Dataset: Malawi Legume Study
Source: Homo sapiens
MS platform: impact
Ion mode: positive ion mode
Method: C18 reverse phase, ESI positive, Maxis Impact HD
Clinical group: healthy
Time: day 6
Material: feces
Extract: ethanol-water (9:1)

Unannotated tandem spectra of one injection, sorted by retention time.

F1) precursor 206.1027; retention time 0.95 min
{86.098, 3%}, {88.955, 3%}, {117.074, 4%}, {118.068, 8%}, {130.068, 5%}, {132.041, 3%}, {132.084, 6%}, {137.970, 4%}, {143.080, 5%}, {144.065, 3%}, {144.081, 4%}, {146.060, 41%}, {147.064, 6%}, {155.964, 4%}, {159.095, 13%}, {164.120, 3%}, {170.059, 9%}, {172.124, 3%}, {174.979, 5%}, {188.070, 100%}, {189.079, 9%}, {194.998, 3%}

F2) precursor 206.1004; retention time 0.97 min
{84.962, 3%}, {115.048, 4%}, {116.067, 3%}, {116.992, 2%}, {117.064, 3%}, {118.063, 7%}, {130.066, 3%}, {131.073, 2%}, {132.078, 5%}, {138.909, 2%}, {142.063, 4%}, {143.064, 3%}, {144.081, 5%}, {146.062, 33%}, {147.065, 5%}, {159.090, 11%}, {164.011, 3%}, {170.061, 8%}, {176.991, 5%}, {182.112, 4%}, {188.071, 100%}, {189.074, 8%}

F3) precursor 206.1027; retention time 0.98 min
{115.054, 2%}, {117.060, 3%}, {118.065, 8%}, {132.077, 3%}, {143.076, 3%}, {144.082, 12%}, {146.060, 34%}, {147.065, 3%}, {150.064, 2%}, {159.095, 6%}, {160.073, 4%}, {170.061, 3%}, {183.026, 2%}, {188.038, 3%}, {188.072, 100%}, {189.071, 8%}, {190.092, 2%}, {195.004, 4%}

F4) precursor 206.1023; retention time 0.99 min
{93.058, 2%}, {117.061, 2%}, {118.067, 6%}, {132.080, 3%}, {143.072, 5%}, {144.083, 11%}, {146.060, 25%}, {147.063, 3%}, {159.092, 11%}, {170.061, 10%}, {188.072, 100%}, {189.075, 17%}

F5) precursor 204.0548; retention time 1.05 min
{84.959, 6%}, {102.037, 6%}, {118.064, 21%}, {119.068, 5%}, {126.052, 4%}, {128.058, 4%}, {143.071, 4%}, {144.078, 13%}, {146.061, 22%}, {146.997, 4%}, {148.142, 7%}, {159.093, 5%}, {162.006, 7%}, {170.053, 7%}, {177.018, 5%}, {180.014, 5%}, {184.110, 4%}, {186.130, 6%}, {188.040, 5%}, {188.070, 100%}, {193.020, 4%}

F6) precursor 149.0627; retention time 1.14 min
{80.049, 6%}, {87.955, 5%}, {98.019, 9%}, {104.008, 8%}, {106.047, 7%}, {122.019, 25%}, {149.061, 100%}

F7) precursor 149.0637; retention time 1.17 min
{84.045, 10%}, {98.974, 5%}, {103.060, 5%}, {105.032, 15%}, {110.081, 8%}, {126.997, 5%}, {130.092, 7%}, {131.050, 6%}, {132.008, 13%}, {135.033, 8%}, {149.060, 100%}

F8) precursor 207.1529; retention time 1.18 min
{105.032, 5%}, {126.985, 5%}, {134.054, 5%}, {140.071, 7%}, {144.005, 7%}, {162.050, 4%}, {177.008, 4%}, {179.004, 4%}, {179.049, 4%}, {180.070, 8%}, {181.006, 5%}, {182.051, 8%}, {184.974, 5%}, {189.052, 5%}, {189.078, 15%}, {189.107, 6%}, {190.119, 42%}, {190.953, 5%}, {191.127, 21%}, {192.121, 7%}, {197.012, 4%}, {207.149, 100%}

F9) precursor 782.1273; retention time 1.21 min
{144.081, 100%}, {145.083, 21%}, {155.055, 8%}, {159.069, 9%}, {161.110, 94%}, {162.109, 18%}, {275.040, 7%}, {297.197, 9%}, {309.015, 8%}, {315.144, 6%}, {336.935, 8%}, {405.368, 9%}, {431.026, 7%}, {522.759, 6%}, {573.284, 9%}, {573.883, 7%}, {580.891, 7%}, {621.975, 8%}, {622.025, 31%}, {632.092, 6%}, {668.873, 7%}, {689.683, 8%}

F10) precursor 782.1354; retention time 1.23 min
{144.081, 100%}, {145.085, 11%}, {161.107, 75%}, {162.109, 24%}, {181.080, 6%}, {206.972, 5%}, {285.954, 5%}, {402.088, 6%}, {415.966, 7%}, {524.798, 12%}, {538.853, 6%}, {540.001, 5%}, {562.712, 6%}, {610.475, 7%}, {621.944, 11%}, {622.023, 18%}, {622.590, 7%}, {662.102, 6%}, {662.348, 5%}, {662.874, 6%}, {695.509, 6%}, {727.701, 5%}

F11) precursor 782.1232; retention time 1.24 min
{143.053, 4%}, {144.081, 83%}, {161.110, 100%}, {162.112, 25%}, {170.935, 5%}, {207.034, 4%}, {233.082, 4%}, {247.933, 5%}, {354.936, 5%}, {403.367, 5%}, {417.474, 4%}, {425.834, 5%}, {458.477, 4%}, {550.112, 5%}, {586.392, 4%}, {622.029, 30%}, {623.061, 5%}, {660.970, 4%}, {663.399, 4%}, {677.419, 5%}, {700.305, 4%}, {738.936, 6%}

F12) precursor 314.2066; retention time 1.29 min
{95.048, 4%}, {99.045, 5%}, {103.039, 6%}, {105.032, 7%}, {125.084, 5%}, {149.061, 100%}, {150.063, 10%}, {161.106, 11%}, {180.027, 5%}, {220.903, 5%}, {240.975, 5%}, {244.179, 6%}, {247.091, 6%}, {250.926, 5%}, {253.247, 6%}, {276.179, 7%}, {278.910, 4%}, {282.184, 5%}, {292.887, 4%}, {295.195, 5%}, {307.173, 5%}, {314.207, 10%}

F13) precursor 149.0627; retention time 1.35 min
{84.044, 7%}, {87.068, 6%}, {104.052, 8%}, {105.046, 8%}, {122.019, 11%}, {126.039, 6%}, {130.052, 10%}, {132.001, 7%}, {144.959, 6%}, {149.060, 100%}

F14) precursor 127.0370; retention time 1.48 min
{84.959, 21%}, {95.001, 3%}, {102.970, 14%}, {109.024, 5%}, {113.014, 4%}, {127.039, 100%}

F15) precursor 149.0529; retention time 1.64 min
{84.963, 15%}, {105.033, 100%}, {106.050, 21%}, {106.990, 12%}, {117.024, 17%}, {119.082, 11%}, {120.021, 20%}, {127.000, 15%}, {132.001, 15%}, {137.039, 22%}

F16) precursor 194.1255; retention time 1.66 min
{116.982, 27%}, {118.919, 21%}, {123.069, 27%}, {135.046, 100%}, {135.119, 22%}, {146.993, 28%}, {147.119, 30%}, {152.121, 22%}, {154.070, 43%}, {155.062, 33%}, {159.117, 41%}, {170.977, 37%}, {173.064, 32%}, {182.032, 22%}, {187.960, 28%}, {188.027, 28%}

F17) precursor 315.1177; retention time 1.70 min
{104.989, 5%}, {105.034, 8%}, {106.036, 17%}, {137.075, 7%}, {139.087, 7%}, {149.031, 5%}, {149.060, 100%}, {150.061, 29%}, {157.093, 5%}, {171.003, 5%}, {171.958, 5%}, {173.130, 5%}, {177.012, 12%}, {177.997, 6%}, {178.123, 4%}, {197.025, 6%}, {251.034, 7%}, {271.051, 5%}, {271.132, 6%}, {282.819, 7%}, {303.185, 5%}, {307.948, 8%}

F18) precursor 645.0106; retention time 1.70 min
{83.018, 52%}, {218.021, 52%}, {277.045, 48%}, {287.081, 54%}, {294.881, 50%}, {333.939, 61%}, {337.066, 46%}, {341.105, 46%}, {354.152, 59%}, {372.995, 57%}, {439.482, 52%}, {460.920, 70%}, {483.062, 65%}, {492.501, 46%}, {493.247, 59%}, {521.018, 52%}, {524.848, 48%}, {541.845, 61%}, {560.851, 100%}, {586.553, 63%}, {594.281, 59%}, {643.330, 59%}

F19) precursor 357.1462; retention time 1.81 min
{81.891, 10%}, {112.037, 6%}, {117.067, 9%}, {120.062, 8%}, {121.101, 10%}, {187.109, 4%}, {191.031, 9%}, {195.018, 5%}, {198.093, 10%}, {200.111, 5%}, {220.011, 5%}, {227.086, 4%}, {239.020, 7%}, {246.187, 7%}, {274.054, 5%}, {285.120, 6%}, {323.065, 4%}, {333.183, 5%}, {335.010, 4%}, {339.105, 5%}, {339.146, 5%}, {357.144, 100%}

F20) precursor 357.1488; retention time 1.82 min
{115.020, 5%}, {116.998, 3%}, {132.103, 4%}, {143.118, 4%}, {155.015, 6%}, {161.133, 3%}, {163.077, 13%}, {173.127, 3%}, {199.147, 3%}, {207.024, 3%}, {217.045, 3%}, {233.033, 3%}, {235.113, 3%}, {237.906, 5%}, {241.107, 5%}, {276.048, 4%}, {298.018, 6%}, {304.872, 4%}, {320.198, 3%}, {339.135, 8%}, {345.412, 3%}, {357.148, 100%}

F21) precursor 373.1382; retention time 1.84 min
{140.060, 8%}, {145.067, 9%}, {147.085, 10%}, {149.062, 23%}, {188.005, 10%}, {199.183, 9%}, {203.134, 10%}, {217.024, 9%}, {244.130, 12%}, {273.002, 11%}, {285.893, 8%}, {291.130, 8%}, {305.043, 10%}, {313.217, 12%}, {319.139, 9%}, {321.015, 13%}, {335.096, 8%}, {338.006, 11%}, {338.169, 9%}, {340.212, 8%}, {345.004, 10%}, {373.141, 100%}

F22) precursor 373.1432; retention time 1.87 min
{138.088, 5%}, {149.061, 10%}, {188.081, 5%}, {188.962, 7%}, {210.898, 7%}, {215.154, 7%}, {271.936, 5%}, {274.842, 6%}, {278.990, 5%}, {285.897, 5%}, {285.999, 5%}, {286.069, 6%}, {301.134, 7%}, {308.708, 7%}, {313.103, 7%}, {338.007, 5%}, {339.194, 6%}, {348.009, 7%}, {355.938, 6%}, {371.178, 5%}, {371.309, 5%}, {373.142, 100%}

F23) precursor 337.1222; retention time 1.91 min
{89.006, 15%}, {110.073, 9%}, {114.052, 12%}, {117.036, 18%}, {120.049, 11%}, {128.109, 15%}, {130.070, 10%}, {132.079, 9%}, {149.071, 16%}, {175.025, 10%}, {180.113, 11%}, {187.064, 9%}, {205.100, 100%}, {206.109, 18%}, {211.081, 11%}, {228.062, 10%}, {252.009, 10%}, {270.892, 11%}, {292.884, 9%}, {317.146, 22%}, {317.245, 9%}, {328.123, 17%}

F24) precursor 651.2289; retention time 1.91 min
{184.976, 8%}, {249.039, 9%}, {291.006, 9%}, {325.976, 7%}, {337.108, 100%}, {338.022, 12%}, {338.112, 27%}, {339.083, 7%}, {362.941, 9%}, {368.878, 7%}, {379.807, 9%}, {403.273, 11%}, {413.961, 7%}, {419.856, 7%}, {436.467, 7%}, {442.801, 7%}, {454.246, 7%}, {456.379, 7%}, {456.847, 14%}, {474.011, 9%}, {544.825, 7%}, {630.084, 8%}

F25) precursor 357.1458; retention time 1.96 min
{95.086, 8%}, {107.081, 9%}, {112.993, 6%}, {116.070, 12%}, {118.085, 10%}, {124.014, 8%}, {133.106, 6%}, {172.950, 6%}, {196.145, 5%}, {209.054, 6%}, {227.082, 6%}, {239.044, 5%}, {245.970, 8%}, {246.139, 5%}, {252.944, 6%}, {269.152, 5%}, {293.984, 8%}, {299.909, 7%}, {321.025, 6%}, {323.195, 9%}, {328.078, 5%}, {357.149, 100%}

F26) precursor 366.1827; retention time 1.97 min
{107.080, 58%}, {108.082, 63%}, {120.069, 73%}, {120.084, 60%}, {187.109, 58%}, {190.169, 63%}, {201.084, 43%}, {215.000, 55%}, {243.207, 55%}, {253.993, 68%}, {254.974, 100%}, {271.125, 80%}, {282.068, 43%}, {298.001, 53%}, {303.191, 93%}, {305.106, 45%}, {311.152, 70%}, {312.120, 43%}, {325.023, 45%}, {337.221, 43%}, {339.269, 65%}, {343.361, 48%}

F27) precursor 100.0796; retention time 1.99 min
{83.086, 100%}

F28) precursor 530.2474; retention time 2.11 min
{119.037, 10%}, {127.085, 12%}, {185.129, 10%}, {204.085, 9%}, {215.117, 14%}, {241.095, 9%}, {265.082, 8%}, {279.834, 11%}, {309.991, 9%}, {326.216, 10%}, {337.109, 12%}, {354.191, 8%}, {355.019, 13%}, {374.929, 10%}, {388.138, 9%}, {409.181, 8%}, {418.168, 11%}, {425.055, 9%}, {472.021, 11%}, {491.219, 8%}, {528.177, 9%}, {530.247, 100%}

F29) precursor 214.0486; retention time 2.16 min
{84.956, 11%}, {105.033, 5%}, {118.066, 7%}, {120.980, 7%}, {147.039, 6%}, {149.945, 7%}, {153.092, 12%}, {154.048, 8%}, {158.971, 8%}, {162.021, 12%}, {174.991, 10%}, {179.105, 5%}, {184.092, 10%}, {188.024, 6%}, {191.008, 8%}, {197.076, 8%}, {214.047, 100%}

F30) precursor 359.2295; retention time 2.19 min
{84.079, 11%}, {117.103, 40%}, {132.106, 14%}, {133.094, 8%}, {152.068, 8%}, {152.852, 10%}, {195.052, 8%}, {200.140, 12%}, {206.139, 11%}, {211.113, 28%}, {220.963, 8%}, {228.137, 100%}, {229.138, 10%}, {242.151, 25%}, {243.135, 31%}, {244.142, 13%}, {258.262, 10%}, {260.163, 47%}, {261.162, 12%}, {267.068, 10%}, {342.204, 20%}, {349.706, 9%}

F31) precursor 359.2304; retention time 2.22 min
{117.103, 27%}, {128.070, 8%}, {132.103, 17%}, {141.069, 7%}, {175.111, 8%}, {197.131, 12%}, {200.139, 13%}, {201.013, 8%}, {201.150, 9%}, {211.105, 15%}, {219.017, 8%}, {228.134, 100%}, {229.067, 8%}, {242.153, 32%}, {243.136, 16%}, {246.149, 7%}, {260.160, 39%}, {306.170, 9%}, {320.752, 8%}, {342.202, 16%}, {342.654, 9%}, {359.234, 60%}

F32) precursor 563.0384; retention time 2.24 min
{126.089, 8%}, {216.100, 9%}, {221.128, 8%}, {230.116, 9%}, {231.027, 10%}, {241.077, 8%}, {263.164, 9%}, {271.998, 8%}, {290.011, 10%}, {293.012, 100%}, {295.007, 28%}, {304.976, 9%}, {311.033, 11%}, {345.006, 13%}, {375.964, 9%}, {426.979, 8%}, {427.187, 10%}, {437.675, 13%}, {441.120, 8%}, {475.088, 10%}, {503.499, 10%}, {536.944, 10%}

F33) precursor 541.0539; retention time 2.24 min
{156.013, 47%}, {157.015, 6%}, {158.011, 7%}, {215.020, 8%}, {270.977, 8%}, {271.033, 100%}, {272.036, 15%}, {273.083, 6%}, {280.140, 6%}, {285.079, 6%}, {302.954, 7%}, {309.126, 9%}, {327.003, 8%}, {348.972, 6%}, {379.025, 6%}, {410.181, 6%}, {431.199, 6%}, {443.511, 7%}, {462.920, 6%}, {463.444, 7%}, {471.975, 9%}, {503.976, 8%}

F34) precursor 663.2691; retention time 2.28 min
{224.033, 8%}, {245.106, 8%}, {268.883, 7%}, {325.816, 6%}, {343.090, 10%}, {343.129, 100%}, {344.134, 16%}, {345.124, 8%}, {379.935, 8%}, {417.168, 7%}, {454.976, 8%}, {458.113, 7%}, {492.218, 7%}, {518.410, 6%}, {525.042, 6%}, {539.440, 9%}, {542.467, 6%}, {551.712, 7%}, {558.015, 6%}, {578.133, 8%}, {622.026, 9%}, {636.469, 8%}

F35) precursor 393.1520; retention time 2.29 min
{86.095, 11%}, {128.083, 8%}, {130.051, 9%}, {135.077, 6%}, {216.089, 100%}, {218.108, 11%}, {223.169, 6%}, {228.098, 6%}, {230.107, 13%}, {240.085, 32%}, {241.096, 8%}, {251.866, 7%}, {257.114, 8%}, {258.099, 8%}, {263.148, 7%}, {268.076, 6%}, {300.109, 42%}, {301.110, 13%}, {361.125, 8%}, {369.113, 6%}, {388.821, 7%}, {393.158, 76%}

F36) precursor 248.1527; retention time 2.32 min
{91.053, 11%}, {107.050, 17%}, {112.111, 19%}, {113.055, 16%}, {119.051, 18%}, {129.140, 15%}, {152.094, 9%}, {155.120, 12%}, {161.058, 9%}, {168.964, 9%}, {197.095, 11%}, {212.170, 9%}, {225.096, 100%}, {226.025, 18%}, {226.064, 30%}, {226.097, 20%}, {227.107, 10%}, {229.202, 45%}, {230.199, 13%}, {232.981, 8%}, {240.135, 23%}, {248.153, 53%}

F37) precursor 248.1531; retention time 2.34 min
{113.074, 11%}, {118.087, 24%}, {129.143, 13%}, {155.119, 49%}, {163.036, 13%}, {168.038, 11%}, {179.084, 18%}, {183.093, 13%}, {203.230, 14%}, {207.080, 13%}, {210.068, 12%}, {211.086, 11%}, {223.074, 11%}, {225.093, 100%}, {226.097, 26%}, {226.129, 16%}, {227.152, 19%}, {229.005, 11%}, {229.202, 80%}, {240.143, 20%}, {246.172, 11%}, {248.153, 82%}

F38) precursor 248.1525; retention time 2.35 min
{84.084, 7%}, {110.098, 4%}, {111.081, 6%}, {112.113, 5%}, {118.086, 7%}, {119.046, 5%}, {120.058, 6%}, {129.138, 6%}, {131.051, 7%}, {155.119, 30%}, {160.108, 4%}, {162.046, 6%}, {197.097, 7%}, {197.129, 5%}, {205.005, 4%}, {225.092, 64%}, {226.093, 11%}, {229.205, 13%}, {230.207, 7%}, {239.105, 5%}, {240.142, 11%}, {248.154, 100%}

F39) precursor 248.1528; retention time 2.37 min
{84.080, 8%}, {112.112, 22%}, {113.071, 12%}, {118.086, 23%}, {119.051, 5%}, {120.053, 6%}, {123.049, 4%}, {129.136, 6%}, {131.047, 7%}, {155.117, 30%}, {156.118, 4%}, {202.105, 7%}, {210.067, 8%}, {215.121, 4%}, {225.092, 100%}, {226.095, 12%}, {229.204, 48%}, {230.138, 10%}, {230.211, 10%}, {239.115, 4%}, {240.142, 9%}, {248.154, 97%}

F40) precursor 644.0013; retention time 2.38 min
{128.106, 7%}, {171.117, 10%}, {183.957, 9%}, {270.109, 11%}, {274.074, 10%}, {298.938, 9%}, {315.053, 9%}, {385.213, 6%}, {404.891, 7%}, {417.289, 7%}, {438.718, 10%}, {466.005, 10%}, {476.108, 11%}, {488.004, 9%}, {495.307, 8%}, {512.872, 9%}, {515.134, 8%}, {536.141, 9%}, {538.621, 8%}, {543.335, 6%}, {622.024, 9%}, {644.008, 100%}

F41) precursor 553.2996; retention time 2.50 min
{87.103, 6%}, {140.003, 6%}, {149.066, 10%}, {171.175, 7%}, {186.147, 6%}, {220.974, 8%}, {227.152, 7%}, {254.078, 7%}, {275.095, 5%}, {291.930, 6%}, {337.105, 6%}, {347.885, 6%}, {420.184, 6%}, {437.206, 8%}, {452.932, 7%}, {469.790, 8%}, {473.409, 6%}, {476.341, 8%}, {484.226, 6%}, {494.247, 6%}, {506.025, 6%}, {553.301, 100%}

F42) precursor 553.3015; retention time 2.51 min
{100.077, 9%}, {129.141, 14%}, {130.137, 10%}, {157.089, 9%}, {171.152, 12%}, {245.233, 10%}, {267.065, 13%}, {300.847, 8%}, {310.176, 13%}, {327.164, 8%}, {329.104, 9%}, {346.861, 8%}, {359.348, 7%}, {437.212, 29%}, {462.170, 10%}, {472.161, 7%}, {499.198, 8%}, {550.174, 8%}, {550.318, 9%}, {551.163, 10%}, {551.272, 11%}, {553.308, 100%}

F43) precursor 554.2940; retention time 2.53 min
{100.076, 72%}, {185.102, 69%}, {201.130, 83%}, {226.152, 78%}, {229.040, 78%}, {279.134, 78%}, {285.020, 72%}, {287.046, 78%}, {305.130, 78%}, {338.105, 83%}, {347.086, 86%}, {348.005, 78%}, {356.130, 89%}, {420.943, 78%}, {469.134, 92%}, {476.008, 89%}, {478.143, 92%}, {481.286, 78%}, {487.550, 89%}, {501.129, 97%}, {511.059, 89%}, {545.803, 100%}

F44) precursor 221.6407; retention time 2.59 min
{97.030, 4%}, {107.028, 4%}, {107.049, 100%}, {109.053, 4%}, {121.065, 12%}, {122.054, 4%}, {124.082, 5%}, {148.111, 7%}, {162.094, 4%}, {167.075, 5%}, {180.069, 4%}, {181.040, 4%}, {186.088, 4%}, {198.022, 8%}, {199.990, 4%}, {204.912, 5%}, {206.119, 22%}, {207.114, 7%}, {208.072, 5%}, {217.978, 6%}, {218.083, 5%}, {220.112, 7%}

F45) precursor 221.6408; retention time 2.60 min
{106.852, 4%}, {107.029, 5%}, {107.049, 100%}, {108.050, 5%}, {117.102, 2%}, {122.069, 3%}, {137.966, 3%}, {149.059, 8%}, {162.101, 3%}, {169.898, 3%}, {174.091, 4%}, {179.968, 2%}, {197.986, 5%}, {206.062, 2%}, {206.118, 45%}, {207.053, 4%}, {208.047, 3%}, {220.022, 3%}, {220.095, 3%}

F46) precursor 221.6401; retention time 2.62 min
{100.075, 12%}, {107.050, 100%}, {112.112, 4%}, {123.068, 5%}, {125.056, 5%}, {138.092, 5%}, {153.000, 8%}, {167.018, 5%}, {175.080, 6%}, {176.971, 5%}, {189.039, 7%}, {198.909, 4%}, {198.958, 7%}, {199.054, 9%}, {199.998, 13%}, {200.980, 5%}, {204.017, 4%}, {206.120, 55%}, {207.117, 19%}, {208.065, 10%}

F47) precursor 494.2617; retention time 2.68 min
{141.993, 7%}, {158.061, 6%}, {183.059, 6%}, {211.021, 7%}, {215.095, 6%}, {216.928, 8%}, {225.079, 6%}, {231.150, 7%}, {231.956, 5%}, {261.030, 6%}, {268.056, 7%}, {271.053, 6%}, {284.092, 7%}, {314.955, 6%}, {318.055, 6%}, {335.019, 9%}, {365.988, 6%}, {407.056, 6%}, {475.662, 6%}, {491.276, 14%}, {492.299, 7%}, {494.264, 100%}

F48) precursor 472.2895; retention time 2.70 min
{93.043, 22%}, {147.959, 21%}, {172.113, 21%}, {205.132, 26%}, {206.066, 24%}, {206.093, 42%}, {206.119, 100%}, {236.131, 84%}, {237.137, 48%}, {240.058, 23%}, {250.153, 36%}, {265.152, 21%}, {276.208, 20%}, {284.113, 21%}, {292.061, 31%}, {315.067, 22%}, {347.113, 23%}, {356.039, 38%}, {396.889, 19%}, {412.992, 19%}, {453.178, 21%}, {455.263, 25%}

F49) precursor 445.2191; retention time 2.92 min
{105.039, 9%}, {117.087, 9%}, {124.077, 8%}, {138.091, 9%}, {180.104, 75%}, {181.102, 13%}, {182.054, 10%}, {217.107, 11%}, {254.054, 12%}, {257.968, 14%}, {291.170, 13%}, {301.154, 9%}, {303.169, 100%}, {304.177, 22%}, {305.181, 15%}, {331.116, 10%}, {331.164, 9%}, {380.147, 14%}, {384.205, 11%}, {401.053, 9%}, {403.168, 9%}, {403.848, 10%}

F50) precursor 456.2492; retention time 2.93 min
{130.059, 10%}, {136.075, 11%}, {140.069, 15%}, {203.144, 8%}, {215.054, 11%}, {244.124, 8%}, {248.099, 8%}, {249.197, 12%}, {271.994, 9%}, {303.052, 11%}, {331.186, 8%}, {332.099, 65%}, {333.106, 26%}, {337.174, 8%}, {351.088, 9%}, {352.669, 8%}, {386.013, 10%}, {388.086, 8%}, {410.215, 12%}, {439.994, 8%}, {441.243, 8%}, {456.250, 100%}

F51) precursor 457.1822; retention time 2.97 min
{118.089, 8%}, {154.098, 15%}, {155.102, 6%}, {157.103, 7%}, {164.071, 17%}, {196.069, 10%}, {210.169, 8%}, {217.005, 7%}, {260.143, 6%}, {272.093, 6%}, {303.038, 7%}, {315.104, 7%}, {320.174, 7%}, {332.103, 100%}, {333.103, 14%}, {351.223, 6%}, {356.121, 8%}, {394.894, 7%}, {408.477, 7%}, {409.651, 7%}, {413.217, 8%}, {430.213, 7%}

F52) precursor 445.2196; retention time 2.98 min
{86.095, 19%}, {124.076, 17%}, {134.102, 14%}, {138.093, 22%}, {162.052, 10%}, {163.096, 10%}, {180.042, 11%}, {180.064, 11%}, {180.102, 100%}, {181.106, 29%}, {189.002, 12%}, {238.105, 10%}, {244.880, 10%}, {298.024, 11%}, {303.171, 72%}, {304.172, 33%}, {305.168, 10%}, {306.096, 14%}, {307.239, 11%}, {314.165, 11%}, {391.828, 12%}, {391.905, 10%}

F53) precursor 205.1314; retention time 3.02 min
{93.067, 4%}, {105.036, 3%}, {123.079, 3%}, {145.085, 6%}, {146.074, 3%}, {154.947, 4%}, {162.044, 3%}, {162.095, 3%}, {163.001, 4%}, {163.082, 3%}, {166.066, 4%}, {169.085, 3%}, {177.020, 5%}, {178.121, 25%}, {180.992, 4%}, {182.007, 3%}, {185.005, 4%}, {187.088, 4%}, {190.979, 5%}, {192.128, 4%}, {196.131, 5%}, {205.134, 100%}

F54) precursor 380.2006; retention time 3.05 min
{124.077, 11%}, {138.088, 12%}, {150.095, 8%}, {168.876, 8%}, {180.102, 100%}, {181.042, 8%}, {183.956, 9%}, {195.135, 9%}, {216.170, 9%}, {236.034, 9%}, {257.133, 21%}, {258.128, 10%}, {270.107, 8%}, {271.105, 8%}, {278.782, 10%}, {303.169, 61%}, {304.174, 8%}, {314.223, 8%}, {357.011, 8%}, {362.870, 8%}, {374.229, 10%}, {378.184, 10%}

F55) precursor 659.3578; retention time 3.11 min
{129.098, 8%}, {147.077, 10%}, {159.072, 13%}, {177.080, 7%}, {183.064, 10%}, {199.112, 9%}, {226.157, 19%}, {229.155, 28%}, {230.163, 13%}, {231.150, 7%}, {246.118, 13%}, {272.172, 8%}, {274.007, 11%}, {286.148, 11%}, {309.130, 8%}, {325.220, 8%}, {325.906, 8%}, {333.148, 21%}, {472.284, 11%}, {493.780, 9%}, {651.311, 8%}, {659.355, 100%}

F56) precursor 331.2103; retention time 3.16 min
{100.071, 4%}, {105.033, 5%}, {149.058, 40%}, {191.012, 4%}, {197.152, 6%}, {205.165, 4%}, {209.056, 6%}, {210.921, 3%}, {216.052, 4%}, {217.051, 4%}, {219.141, 3%}, {230.115, 6%}, {241.037, 4%}, {244.140, 4%}, {253.151, 6%}, {292.032, 4%}, {303.123, 4%}, {306.994, 5%}, {312.128, 4%}, {313.144, 4%}, {329.190, 12%}, {331.209, 100%}

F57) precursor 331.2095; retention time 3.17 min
{96.068, 2%}, {123.042, 3%}, {124.076, 3%}, {142.029, 4%}, {148.007, 2%}, {149.060, 29%}, {159.114, 2%}, {161.099, 2%}, {170.128, 2%}, {171.090, 3%}, {190.064, 2%}, {200.063, 3%}, {245.913, 4%}, {251.145, 3%}, {260.107, 4%}, {289.013, 2%}, {289.080, 3%}, {296.856, 3%}, {309.133, 3%}, {310.069, 3%}, {329.191, 15%}, {331.211, 100%}

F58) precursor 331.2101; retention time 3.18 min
{107.051, 3%}, {117.947, 4%}, {117.999, 3%}, {149.059, 28%}, {150.062, 4%}, {179.063, 2%}, {204.973, 2%}, {205.001, 2%}, {235.042, 2%}, {253.076, 2%}, {253.148, 3%}, {256.137, 2%}, {265.167, 3%}, {267.120, 3%}, {270.060, 3%}, {271.198, 3%}, {281.087, 4%}, {298.806, 2%}, {307.725, 3%}, {329.129, 4%}, {329.196, 3%}, {331.209, 100%}

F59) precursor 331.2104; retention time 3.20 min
{105.031, 2%}, {113.115, 2%}, {140.115, 2%}, {143.083, 3%}, {149.057, 19%}, {150.056, 3%}, {210.115, 2%}, {221.033, 5%}, {232.110, 4%}, {250.237, 5%}, {270.138, 3%}, {301.139, 2%}, {307.020, 2%}, {307.151, 3%}, {307.717, 3%}, {309.003, 3%}, {309.119, 4%}, {313.214, 2%}, {329.042, 2%}, {329.161, 2%}, {329.193, 14%}, {331.209, 100%}

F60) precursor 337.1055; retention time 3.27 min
{95.082, 1%}, {120.083, 1%}, {130.066, 1%}, {173.070, 3%}, {173.113, 2%}, {200.097, 2%}, {206.080, 1%}, {217.098, 1%}, {223.001, 1%}, {230.140, 3%}, {257.130, 11%}, {259.134, 1%}, {277.147, 2%}, {284.985, 2%}, {285.126, 1%}, {303.132, 11%}, {303.957, 1%}, {304.141, 5%}, {307.104, 1%}, {309.012, 1%}, {317.261, 2%}, {337.105, 100%}

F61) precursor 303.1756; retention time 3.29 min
{109.004, 10%}, {120.081, 11%}, {122.092, 9%}, {124.078, 41%}, {136.074, 9%}, {162.997, 9%}, {171.096, 8%}, {180.103, 100%}, {181.105, 18%}, {198.065, 8%}, {201.134, 9%}, {212.104, 8%}, {229.133, 15%}, {241.103, 8%}, {243.036, 8%}, {249.062, 11%}, {257.127, 19%}, {258.130, 10%}, {259.140, 9%}, {260.164, 8%}, {270.183, 9%}, {301.669, 11%}

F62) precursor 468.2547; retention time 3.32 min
{105.068, 10%}, {181.004, 12%}, {199.122, 11%}, {211.120, 9%}, {216.096, 12%}, {258.007, 11%}, {270.131, 10%}, {271.142, 14%}, {274.008, 10%}, {285.160, 29%}, {304.155, 11%}, {313.232, 16%}, {327.091, 11%}, {343.173, 17%}, {344.174, 100%}, {345.181, 22%}, {362.169, 14%}, {381.286, 10%}, {383.178, 10%}, {385.046, 12%}, {423.104, 11%}, {468.250, 55%}

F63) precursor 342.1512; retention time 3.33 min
{148.070, 13%}, {163.060, 15%}, {163.080, 27%}, {165.080, 11%}, {166.136, 13%}, {180.012, 12%}, {181.088, 15%}, {185.095, 21%}, {188.102, 12%}, {217.046, 14%}, {217.072, 100%}, {219.081, 16%}, {254.149, 12%}, {255.977, 12%}, {257.100, 15%}, {263.072, 15%}, {300.119, 14%}, {305.131, 12%}, {313.166, 12%}, {316.150, 24%}, {331.129, 19%}, {342.152, 74%}
